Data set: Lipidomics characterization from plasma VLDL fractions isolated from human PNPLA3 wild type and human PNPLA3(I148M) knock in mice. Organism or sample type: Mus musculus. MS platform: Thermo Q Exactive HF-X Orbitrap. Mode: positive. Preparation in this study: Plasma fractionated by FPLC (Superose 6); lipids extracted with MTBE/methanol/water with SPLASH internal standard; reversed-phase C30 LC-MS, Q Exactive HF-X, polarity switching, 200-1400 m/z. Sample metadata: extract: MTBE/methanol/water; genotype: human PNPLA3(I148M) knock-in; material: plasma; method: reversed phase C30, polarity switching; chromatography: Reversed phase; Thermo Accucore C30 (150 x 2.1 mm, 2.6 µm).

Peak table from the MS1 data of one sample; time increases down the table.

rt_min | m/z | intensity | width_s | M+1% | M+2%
18.10 | 746.662 | 1.2e5 | 12 | - | -
18.10 | 211.144 | 1.1e5 | 10 | - | -
18.11 | 719.647 | 3.7e5 | 11 | 47 | -
18.11 | 457.277 | 2.3e5 | 377 | - | -
18.11 | 339.214 | 1.6e5 | 143 | - | -
18.11 | 341.230 | 1.2e5 | 16 | - | -
18.11 | 301.126 | 1.2e5 | 8 | - | -
18.11 | 759.674 | 1.2e5 | 12 | - | -
18.11 | 343.246 | 1.1e5 | 13 | - | -
18.11 | 766.717 | 1.1e5 | 14 | - | -
18.13 | 714.689 | 2.9e5 | 7 | - | -
18.13 | 513.420 | 1.3e5 | 30 | - | -
18.13 | 341.157 | 1.2e5 | 23 | - | -
18.14 | 637.625 | 1.3e5 | 56 | - | -
18.14 | 251.125 | 1.3e5 | 24 | - | -
18.14 | 740.578 | 1.1e5 | 12 | - | -
18.16 | 293.172 | 1.3e5 | 38 | - | -
18.16 | 321.264 | 1.2e5 | 13 | - | -
18.16 | 338.108 | 1.2e5 | 26 | - | -
18.16 | 337.161 | 1.2e5 | 12 | - | -
18.16 | 264.181 | 1.2e5 | 20 | - | -
18.19 | 761.672 | 1.5e5 | 22 | - | -
18.19 | 274.202 | 1.2e5 | 21 | - | -
18.19 | 360.324 | 1.2e5 | 21 | - | -
18.19 | 366.139 | 1.1e5 | 11 | - | -
18.19 | 351.214 | 9.5e4 | 5 | - | -
18.20 | 748.522 | 1.2e5 | 4 | - | -
18.20 | 706.594 | 1.2e5 | 9 | - | -
18.20 | 293.197 | 1.1e5 | 20 | - | -
18.20 | 440.386 | 1.0e5 | 4 | - | -
18.20 | 335.978 | 1.0e5 | 4 | - | -
18.22 | 413.324 | 1.4e5 | 26 | - | -
18.22 | 497.425 | 1.2e5 | 6 | - | -
18.22 | 281.160 | 1.1e5 | 5 | - | -
18.22 | 649.661 | 1.1e5 | 10 | - | -
18.22 | 243.170 | 1.0e5 | 9 | - | -
18.23 | 689.644 | 1.4e5 | 30 | - | -
18.23 | 392.288 | 1.4e5 | 20 | - | -
18.24 | 308.243 | 2.2e5 | 253 | - | -
18.24 | 216.159 | 1.4e5 | 15 | - | -
18.24 | 327.202 | 1.0e5 | 12 | - | -
18.24 | 282.192 | 9.7e4 | 15 | - | -
18.27 | 557.446 | 1.3e5 | 13 | - | -
18.27 | 661.661 | 1.3e5 | 20 | - | -
18.27 | 209.165 | 1.2e5 | 13 | - | -
18.29 | 534.544 | 1.8e5 | 104 | - | -
18.29 | 261.242 | 1.5e5 | 12 | - | -
18.29 | 341.112 | 1.4e5 | 21 | - | -
18.29 | 258.156 | 1.2e5 | 15 | - | -
18.29 | 321.204 | 1.1e5 | 7 | - | -
18.30 | 815.703 | 1.8e5 | 6 | - | -
18.30 | 409.198 | 1.3e5 | 9 | - | -
18.30 | 235.191 | 1.2e5 | 86 | - | -
18.30 | 343.154 | 1.0e5 | 12 | - | -
18.32 | 496.385 | 1.3e5 | 19 | - | -
18.32 | 668.618 | 9.9e4 | 5 | - | -
18.33 | 790.589 | 1.3e5 | 6 | - | -
18.33 | 210.085 | 1.3e5 | 23 | - | -
18.35 | 249.146 | 1.2e5 | 9 | - | -
18.35 | 337.161 | 1.0e5 | 6 | - | -
18.35 | 265.177 | 9.4e4 | 8 | - | -
18.36 | 272.970 | 1.5e5 | 57 | - | -
18.36 | 266.148 | 1.3e5 | 27 | - | -
18.36 | 466.375 | 1.2e5 | 13 | - | -
18.38 | 320.256 | 1.1e5 | 7 | - | -
18.38 | 294.228 | 1.0e5 | 9 | - | -
18.39 | 747.524 | 1.4e5 | 27 | - | -
18.39 | 381.340 | 1.3e5 | 12 | - | -
18.39 | 263.149 | 1.2e5 | 28 | - | -
18.39 | 341.230 | 1.2e5 | 7 | - | -
18.39 | 210.170 | 1.1e5 | 12 | - | -
18.39 | 256.087 | 1.0e5 | 10 | - | -
18.41 | 592.567 | 1.5e5 | 15 | - | -
18.41 | 748.522 | 1.3e5 | 8 | - | -
18.41 | 321.264 | 1.1e5 | 8 | - | -
18.42 | 204.124 | 1.4e5 | 5 | - | -
18.42 | 578.570 | 1.3e5 | 8 | - | -
18.42 | 302.233 | 1.2e5 | 13 | - | -
18.44 | 212.176 | 1.2e5 | 24 | - | -
18.44 | 272.186 | 1.2e5 | 6 | - | -
18.44 | 801.495 | 1.1e5 | 5 | - | -
18.45 | 1011.917 | 2.1e5 | 7 | 74 | -
18.45 | 665.600 | 1.8e5 | 107 | - | -
18.45 | 293.197 | 1.2e5 | 15 | - | -
18.45 | 341.157 | 1.0e5 | 6 | - | -
18.47 | 1026.931 | 3.6e5 | 6 | 67 | -
18.47 | 1052.948 | 2.2e5 | 6 | - | -
18.47 | 241.070 | 1.8e5 | 72 | - | -
18.47 | 429.319 | 1.5e5 | 11 | - | -
18.47 | 354.285 | 1.3e5 | 9 | - | -
18.47 | 430.364 | 1.3e5 | 7 | - | -
18.47 | 564.536 | 1.2e5 | 5 | - | -
18.47 | 207.149 | 1.2e5 | 5 | - | -
18.47 | 293.209 | 1.1e5 | 20 | - | -
18.48 | 263.187 | 1.3e5 | 48 | - | -
18.48 | 732.547 | 1.2e5 | 19 | - | -
18.48 | 226.012 | 1.1e5 | 4 | - | -
18.48 | 216.146 | 1.0e5 | 12 | - | -
18.51 | 329.157 | 1.3e5 | 29 | - | -
18.51 | 338.108 | 1.2e5 | 6 | - | -
